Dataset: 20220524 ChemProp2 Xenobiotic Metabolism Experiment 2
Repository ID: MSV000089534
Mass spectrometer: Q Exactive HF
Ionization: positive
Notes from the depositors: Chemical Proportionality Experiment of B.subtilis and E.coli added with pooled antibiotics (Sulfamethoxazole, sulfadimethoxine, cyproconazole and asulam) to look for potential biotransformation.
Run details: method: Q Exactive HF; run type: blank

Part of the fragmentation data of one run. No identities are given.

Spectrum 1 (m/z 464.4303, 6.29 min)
53.5592 (38)
57.0706 (125)
74.0969 (999)
78.6064 (37)
102.8277 (41)
110.9403 (48)
115.7140 (44)
221.3919 (180)

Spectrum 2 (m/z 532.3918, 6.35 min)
57.0705 (141)
74.0969 (999)
80.0151 (48)
88.9426 (50)
93.1188 (45)
520.4399 (50)
532.3859 (79)

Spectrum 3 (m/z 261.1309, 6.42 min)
135.0028 (135)
136.0753 (96)
224.8939 (148)
261.1303 (999)

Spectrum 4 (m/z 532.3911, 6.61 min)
57.0705 (115)
74.0970 (999)
132.9723 (26)
303.3424 (57)
532.3841 (49)

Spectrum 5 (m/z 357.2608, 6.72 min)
52.0501 (32)
74.0970 (34)
91.0573 (35)
303.3155 (49)
349.3540 (35)
357.2607 (999)

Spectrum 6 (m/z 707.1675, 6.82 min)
303.3341 (92)
345.9286 (65)
346.3440 (58)
385.9007 (73)
391.0960 (71)
707.1694 (999)

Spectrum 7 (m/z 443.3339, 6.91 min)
85.0647 (56)
93.0995 (57)
303.3176 (111)
443.3341 (999)

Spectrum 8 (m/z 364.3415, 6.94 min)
57.0705 (97)
73.0253 (27)
74.0969 (999)
90.9771 (62)
205.2605 (26)
220.9265 (28)
227.2031 (28)
236.9519 (27)
258.7198 (26)
303.3262 (54)

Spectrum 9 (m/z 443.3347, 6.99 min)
59.0160 (46)
122.1438 (46)
303.3143 (93)
303.3490 (66)
361.4405 (53)
443.3350 (999)

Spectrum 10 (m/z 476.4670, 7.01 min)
57.0704 (101)
61.7585 (36)
65.2518 (37)
74.0970 (999)
218.8890 (292)
222.5743 (35)
287.5764 (41)
385.5006 (37)

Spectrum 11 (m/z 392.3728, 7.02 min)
57.0706 (139)
74.0970 (999)
79.0269 (31)
80.9482 (87)
129.9874 (50)
220.2704 (165)
250.0404 (36)

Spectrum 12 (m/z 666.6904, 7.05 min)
57.0706 (79)
74.0970 (241)
90.9772 (77)
224.8875 (125)
309.3258 (256)
310.3099 (999)
311.2940 (520)
327.3365 (173)
366.6624 (46)
482.0613 (55)

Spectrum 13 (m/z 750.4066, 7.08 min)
57.0706 (35)
80.9482 (40)
90.9766 (34)
216.9215 (51)
331.1438 (34)
471.1477 (51)
693.3481 (234)
709.3795 (999)
709.5216 (38)
750.4025 (41)

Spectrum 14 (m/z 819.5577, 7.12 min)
90.9913 (57)
219.0482 (392)
298.7390 (60)
303.3149 (60)
369.2154 (59)
427.0873 (60)
537.3015 (480)
643.5173 (112)
657.0686 (65)
819.5590 (999)

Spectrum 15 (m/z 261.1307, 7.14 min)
75.9004 (46)
108.0491 (54)
135.0027 (169)
155.0820 (50)
224.8887 (143)
261.1306 (999)

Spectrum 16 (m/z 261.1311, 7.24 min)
87.1156 (62)
91.9861 (52)
135.0025 (117)
224.8834 (183)
261.1309 (999)

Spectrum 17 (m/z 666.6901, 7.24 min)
57.0708 (46)
74.0970 (195)
90.9775 (55)
226.9503 (56)
303.3137 (134)
309.3258 (243)
310.3100 (999)
311.2940 (508)
327.3359 (236)
593.5990 (67)

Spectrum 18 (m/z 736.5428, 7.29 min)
57.0705 (135)
74.0970 (999)
220.2603 (106)
226.7581 (21)
327.0800 (24)
383.1404 (32)
439.2014 (72)
495.2652 (115)
551.3256 (54)
607.3840 (30)

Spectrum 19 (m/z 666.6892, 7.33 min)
74.0970 (205)
90.9766 (69)
226.7760 (38)
226.9517 (52)
303.3200 (94)
309.3259 (237)
310.3100 (999)
311.2938 (433)
327.3368 (219)
593.5905 (41)

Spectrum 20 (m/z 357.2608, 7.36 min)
50.5656 (34)
91.0578 (69)
94.2088 (39)
102.7169 (38)
217.6832 (457)
217.7100 (110)
270.6765 (38)
303.3323 (116)
357.2603 (999)

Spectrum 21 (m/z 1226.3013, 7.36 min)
171.2238 (46)
216.9223 (53)
303.3311 (111)
312.8707 (48)
507.2776 (56)
1226.3013 (999)

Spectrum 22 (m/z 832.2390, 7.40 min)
73.0473 (285)
91.0578 (999)
167.0554 (542)
225.0432 (320)
239.0941 (538)
285.0096 (387)
299.0616 (862)
344.9760 (253)
355.0707 (631)
359.0284 (284)

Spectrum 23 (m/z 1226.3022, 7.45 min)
303.3409 (114)
520.4376 (53)
857.6254 (67)
1023.4123 (60)
1033.1917 (66)
1226.3025 (999)

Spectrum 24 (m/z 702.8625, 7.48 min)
74.0969 (79)
90.9770 (533)
158.9634 (579)
224.8962 (112)
226.9511 (999)
244.2309 (55)
267.2525 (64)
487.9368 (67)

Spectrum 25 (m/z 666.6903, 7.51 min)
74.0969 (263)
90.9768 (83)
226.9512 (55)
303.3032 (47)
303.3393 (94)
309.3267 (273)
310.3095 (999)
311.2941 (514)
327.3359 (289)
593.5908 (54)

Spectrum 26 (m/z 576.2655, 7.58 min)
195.1221 (38)
217.9431 (473)
269.1305 (54)
331.0498 (97)
503.1774 (48)
519.2083 (416)
535.1490 (63)
535.2392 (999)
537.2215 (40)
576.2619 (43)

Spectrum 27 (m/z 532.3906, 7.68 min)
57.0706 (121)
74.0969 (999)
135.0033 (40)
247.2892 (40)
292.9561 (34)
299.0017 (48)
303.3423 (117)
512.5275 (30)
532.3874 (68)

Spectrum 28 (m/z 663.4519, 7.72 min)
55.0281 (38)
57.0705 (265)
136.0617 (351)
137.0669 (36)
327.0775 (386)
383.1402 (503)
439.2025 (618)
495.2651 (999)
551.3282 (376)
607.3918 (88)

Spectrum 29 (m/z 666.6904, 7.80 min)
57.0706 (61)
74.0970 (209)
90.9766 (100)
152.9178 (43)
226.9503 (109)
303.3160 (74)
309.3256 (293)
310.3099 (999)
311.2936 (523)
327.3360 (188)

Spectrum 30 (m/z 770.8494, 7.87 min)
74.0967 (132)
90.9770 (668)
101.8840 (60)
158.9640 (690)
224.9034 (136)
226.9510 (999)
325.8059 (65)
362.9264 (88)
461.6590 (77)
747.1150 (73)
